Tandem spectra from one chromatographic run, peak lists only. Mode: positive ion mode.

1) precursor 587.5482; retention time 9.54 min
123.0433	8
216.9192	9
221.0925	9
255.9336	8
282.9861	9
295.8930	7
308.0162	7
368.9482	12
418.2563	8
494.8920	10
583.8946	8
584.7480	8
585.9050	8
587.5502	100

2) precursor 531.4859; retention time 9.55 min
87.9774	4
90.9771	10
158.9642	24
186.1288	4
195.9718	8
226.9496	26
235.0765	4
258.0034	3
325.9930	3
326.8894	3
350.9117	4
356.9413	3
529.3398	4
531.4844	100

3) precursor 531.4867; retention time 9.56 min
90.9790	2
158.9626	2
195.9727	1
216.9192	2
226.9497	15
235.9642	2
263.9550	2
338.1005	2
385.8487	1
436.9475	2
454.9526	2
516.6157	1
529.2604	2
531.4867	100

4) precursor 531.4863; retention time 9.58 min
77.9371	2
90.9756	4
104.0111	1
158.9677	3
170.0331	1
191.0132	2
195.9710	2
218.9151	2
226.9516	17
233.0307	2
288.2848	1
368.9536	2
436.9409	2
531.4858	100

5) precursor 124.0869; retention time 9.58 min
83.0606	3
124.0865	100

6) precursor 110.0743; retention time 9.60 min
97.0114	21
106.6819	10
108.5150	28
108.5588	13
110.0725	100

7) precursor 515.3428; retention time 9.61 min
162.0255	35
170.0250	46
173.0692	36
195.0950	41
226.9506	93
233.0294	46
237.1247	46
274.2259	41
308.0360	36
331.9501	100
371.9392	35
496.3428	39
512.4136	53
513.4157	85

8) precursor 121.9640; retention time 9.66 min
103.9543	8
121.9656	100

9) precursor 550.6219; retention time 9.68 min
87.0432	7
175.1313	6
209.0947	5
226.9473	6
249.0799	6
251.1277	6
281.1389	8
293.1383	6
299.0041	6
413.2578	5
463.8703	5
547.3149	6
547.3892	6
550.6290	100

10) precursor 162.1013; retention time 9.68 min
90.9807	12
94.0640	7
117.9790	5
118.9837	5
121.0801	5
122.0688	14
133.9751	6
137.0996	6
162.1020	100

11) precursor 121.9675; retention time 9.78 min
79.9757	9
103.0531	7
103.9526	7
107.0705	5
121.9663	100

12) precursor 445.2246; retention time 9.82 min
90.9770	17
158.9632	14
182.0950	11
195.9768	11
226.9502	18
237.1905	12
263.9539	14
273.0709	12
331.9412	15
389.1769	12
399.2320	18
399.9293	17
443.3312	100
443.4063	12

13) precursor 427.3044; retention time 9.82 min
90.9770	29
163.0119	6
190.0137	5
191.0113	6
201.0574	5
226.9493	37
238.1167	6
251.1236	7
256.1236	5
257.0083	5
333.2735	5
385.0432	5
425.1856	5
427.3033	100

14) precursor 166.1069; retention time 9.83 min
83.0595	9
84.0443	12
124.0868	100
125.0816	14
126.0685	4
148.0858	16

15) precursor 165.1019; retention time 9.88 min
84.0427	12
108.0070	9
108.0554	5
123.0772	9
124.0531	4
124.0864	100
125.0697	4
125.0893	10
148.0891	22
149.0806	10

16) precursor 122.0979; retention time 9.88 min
80.0471	15
80.9404	11
83.0602	17
122.0972	100

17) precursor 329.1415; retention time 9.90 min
90.9769	100
113.0636	21
125.0206	17
138.0629	29
158.9625	51
161.0086	16
173.0833	15
193.9875	18
207.1193	25
208.1233	18
255.1316	18
282.1449	16
311.0511	17
327.2636	17

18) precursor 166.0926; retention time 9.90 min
83.0585	4
124.0859	100
125.0889	6
148.0834	4

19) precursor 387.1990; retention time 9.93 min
168.0349	5
169.0343	20
189.8056	4
191.0162	6
204.1354	4
215.9982	4
261.0614	5
289.1407	5
315.0254	5
341.1867	10
342.2010	7
385.2614	41
385.3065	6
387.2018	100

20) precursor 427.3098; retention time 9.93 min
90.9773	67
109.0180	30
123.0433	38
132.9849	27
154.9978	35
177.0932	28
193.0992	35
223.1039	28
226.9257	33
226.9526	100
295.1204	33
310.8255	49
327.2142	37
425.2263	89

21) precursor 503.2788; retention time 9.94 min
163.9243	7
178.0107	6
193.0817	7
199.0965	7
247.0590	7
321.0518	7
322.9974	9
368.9526	6
457.2711	13
467.3009	6
497.6976	7
501.2819	8
501.3172	6
503.2848	100

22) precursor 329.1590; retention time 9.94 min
90.9761	36
95.0155	9
125.0220	12
149.0578	30
158.9625	14
181.0853	8
195.9689	11
207.1032	8
252.1198	9
263.9609	11
286.1418	8
327.1359	23
327.2546	11
329.1566	100

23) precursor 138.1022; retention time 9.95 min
75.0022	5
95.0608	9
97.0828	8
123.0863	5
138.1008	100

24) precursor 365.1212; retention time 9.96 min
90.9762	38
93.0720	6
101.0704	7
105.0044	6
149.0214	6
158.9631	65
163.0012	11
169.0332	7
173.0974	6
226.9518	100
230.9849	12
231.1013	8
252.8779	8
363.2119	8

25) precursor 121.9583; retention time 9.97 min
95.0628	62
103.9614	100

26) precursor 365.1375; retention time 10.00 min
90.9755	8
91.9796	2
158.9639	10
162.9961	2
170.0340	3
195.0611	2
226.9503	11
229.1069	1
251.1698	1
305.2099	1
363.1758	3
363.2152	2
363.2510	4
365.1361	100

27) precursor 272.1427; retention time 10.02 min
90.9765	9
123.0967	12
135.0038	8
148.0870	29
149.0095	14
150.1025	9
189.0601	12
189.1141	10
225.1175	8
230.1385	100
231.1200	8
232.1378	9
270.2800	21
270.3113	12

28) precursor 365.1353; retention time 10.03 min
90.9772	4
157.0351	1
158.9639	14
159.9673	1
163.0726	2
223.0951	1
226.9473	6
228.0382	2
265.1395	1
275.0604	2
297.1587	1
323.1091	1
363.1710	2
365.1360	100

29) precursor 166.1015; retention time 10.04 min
123.0911	5
124.0863	100
125.0843	8
148.0849	5

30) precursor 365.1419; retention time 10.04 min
90.9761	100
137.0627	12
158.9638	64
163.0025	18
184.8802	14
226.9521	86
237.1193	14
244.9701	12
297.0826	16
298.9893	15
307.9932	12
324.0170	11
363.1768	31
363.2471	17

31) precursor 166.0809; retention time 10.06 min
107.0614	5
124.0860	100
125.0794	12

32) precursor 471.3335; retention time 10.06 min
90.9745	14
105.0022	7
233.0225	14
233.9631	7
236.0585	7
295.8959	23
333.0022	8
337.1037	10
347.1151	7
400.2711	7
425.2693	8
469.1838	11
469.2776	8
471.3286	100

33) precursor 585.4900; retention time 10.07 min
170.0267	22
235.9631	19
263.9478	19
264.2437	18
264.9679	19
337.1011	19
368.9503	35
494.8893	43
582.3656	93
582.8602	100
583.2910	26
583.3830	77
583.9030	29
585.4816	88

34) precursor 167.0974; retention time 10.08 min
82.0275	9
84.0432	5
124.0865	100
125.0886	9
126.0780	5
151.0101	8
167.0996	22

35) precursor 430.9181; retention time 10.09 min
90.9777	34
104.0065	9
116.0624	13
123.0443	9
158.9624	29
226.9511	100
235.9761	9
293.2195	9
313.1823	18
362.9238	13
428.3116	12
428.3840	9
429.2392	11
429.2808	53

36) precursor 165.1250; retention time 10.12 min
79.0540	4
83.0595	15
84.0449	11
107.0609	7
123.0948	8
124.0864	100
125.0836	6
126.0813	5
136.0876	6
147.0920	5
148.0885	8
149.0304	5

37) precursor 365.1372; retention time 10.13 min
90.9747	5
123.0398	2
151.0341	1
158.9632	16
161.0206	1
162.9949	1
226.9522	16
230.9435	1
230.9841	2
243.1017	3
295.8942	1
303.1432	1
363.1357	1
365.1353	100

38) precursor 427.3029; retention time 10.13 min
90.9775	16
95.0839	6
96.0445	6
148.0116	6
153.0573	8
179.1003	6
182.0870	9
209.1310	7
226.9495	16
245.1179	5
384.1094	6
425.2413	9
425.2945	11
427.3024	100

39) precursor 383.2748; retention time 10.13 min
87.9733	11
119.0061	9
175.1348	13
183.0372	10
191.0099	18
197.0787	9
254.9619	9
255.1075	11
324.1028	10
341.1867	12
365.1920	11
381.1110	17
381.1306	26
383.2730	100

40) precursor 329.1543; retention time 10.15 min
80.9471	5
90.9777	14
148.0080	5
149.0575	5
152.9673	11
158.9624	17
183.0562	6
195.9732	6
207.1239	6
217.1110	7
243.9417	5
263.9653	8
327.1783	8
329.1572	100

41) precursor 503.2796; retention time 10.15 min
101.0588	42
134.0338	33
147.0117	49
191.0540	39
233.0311	50
268.1792	33
282.1578	36
303.9615	34
313.0720	35
437.2005	33
457.2787	100
458.2827	39
501.3423	77
501.3782	48

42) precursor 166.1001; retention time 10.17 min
83.0625	3
84.0437	3
124.0862	63
124.1157	3
124.1460	3
125.0886	6
148.0850	7
150.0664	4
166.0981	100

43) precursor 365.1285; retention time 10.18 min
90.9765	88
123.0434	11
158.9346	11
158.9633	100
162.9979	22
187.1624	11
209.0747	14
209.1089	11
226.9514	77
236.9973	13
243.1071	15
252.0534	13
319.1556	16
363.1798	26

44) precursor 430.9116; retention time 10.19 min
90.9746	17
158.9616	28
226.9103	6
226.9515	100
229.9126	6
289.0785	5
311.2883	5
363.0346	5
365.1303	6
428.2386	7
428.3032	21
429.2367	10
429.2874	28
429.3106	31

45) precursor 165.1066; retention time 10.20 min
83.0589	9
84.0468	9
124.0860	100
125.0354	6
125.0901	8
148.0877	23
165.1104	32

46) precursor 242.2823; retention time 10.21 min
85.1020	7
107.9657	7
134.0875	10
144.0976	5
158.0678	9
160.0981	8
173.0750	6
174.0120	7
175.0182	7
195.9747	12
214.9878	5
215.1113	8
240.1789	5
242.2807	100

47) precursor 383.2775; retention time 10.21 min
80.9465	10
87.0424	9
101.0722	8
137.0407	7
170.0347	7
177.0906	8
193.0604	8
193.1463	8
216.9193	9
240.0405	9
247.0977	15
381.1319	11
381.1834	17
383.2753	100

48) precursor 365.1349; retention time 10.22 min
90.9772	9
124.0861	1
140.9816	1
158.9631	7
202.9942	1
223.1727	1
226.9507	12
230.9816	1
235.1293	1
267.1179	1
363.1372	1
363.1709	1
363.2180	1
365.1358	100

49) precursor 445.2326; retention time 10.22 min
90.9765	6
140.9734	6
151.9807	6
167.0584	7
178.0928	6
195.9748	9
263.9574	15
331.9446	15
333.1046	7
387.2205	7
399.2334	6
443.2378	18
443.3342	83
445.2346	100

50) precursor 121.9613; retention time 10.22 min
80.9401	100

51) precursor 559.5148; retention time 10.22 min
82.9478	45
87.0464	63
185.1146	48
195.9592	48
226.9536	100
253.1384	44
263.9518	55
292.0966	54
337.1143	42
459.3026	90
515.3151	45
556.3760	45
557.2944	58
557.3939	73

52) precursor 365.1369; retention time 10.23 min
90.9760	12
96.9216	1
158.9654	10
176.1192	1
203.0370	1
223.0666	1
226.9509	8
228.9548	1
285.2377	1
296.9868	1
297.0652	1
298.9852	1
363.1733	2
365.1361	100

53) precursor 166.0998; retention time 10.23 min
124.0862	84
125.0859	15
148.0856	10
166.0967	100

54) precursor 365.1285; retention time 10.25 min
80.9504	6
90.9760	51
158.9629	58
159.9655	8
162.9988	9
167.9454	6
176.9726	9
193.0648	7
226.9516	100
243.0993	12
256.0970	6
282.9536	6
304.1927	6
363.2170	11

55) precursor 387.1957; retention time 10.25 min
100.1123	10
137.0570	5
158.9666	7
168.0347	4
172.9783	4
183.0594	5
185.9831	4
191.0075	5
197.0826	13
255.1199	4
318.9364	5
385.1675	9
385.2646	24
387.1990	100

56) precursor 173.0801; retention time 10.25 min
101.0842	7
126.0890	4
128.0512	7
130.0583	20
131.0731	8
166.1204	6
173.0782	100

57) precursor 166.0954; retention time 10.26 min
83.0607	5
84.0463	2
124.0871	56
125.0809	6
148.0890	5
149.0760	3
166.0970	100

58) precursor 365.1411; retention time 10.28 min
90.9756	13
91.9800	1
135.0435	1
158.9647	20
209.0411	1
226.9518	9
230.9846	2
233.0275	1
243.1124	1
295.9401	1
347.1809	1
363.1407	2
363.2059	1
365.1361	100

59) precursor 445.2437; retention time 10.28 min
107.0770	6
132.9835	6
137.0538	6
148.0104	6
158.9677	8
179.0756	6
226.9529	9
259.0390	6
263.9573	13
399.2346	7
405.1309	6
443.2274	12
443.3337	69
445.2397	100

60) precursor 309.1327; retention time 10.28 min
86.9950	6
132.0789	6
152.9679	6
172.9895	15
175.0326	6
175.1200	6
193.0530	7
213.9817	8
222.0141	6
228.1198	6
237.1084	11
291.1824	6
307.1906	9
309.1312	100

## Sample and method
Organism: Homo sapiens
MS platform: impact
Method: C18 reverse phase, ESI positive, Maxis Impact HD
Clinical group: healthy
Material: feces
Extract: ethanol-water (9:1)
Time: day 18
Title: Malawi Legume Study
Accession: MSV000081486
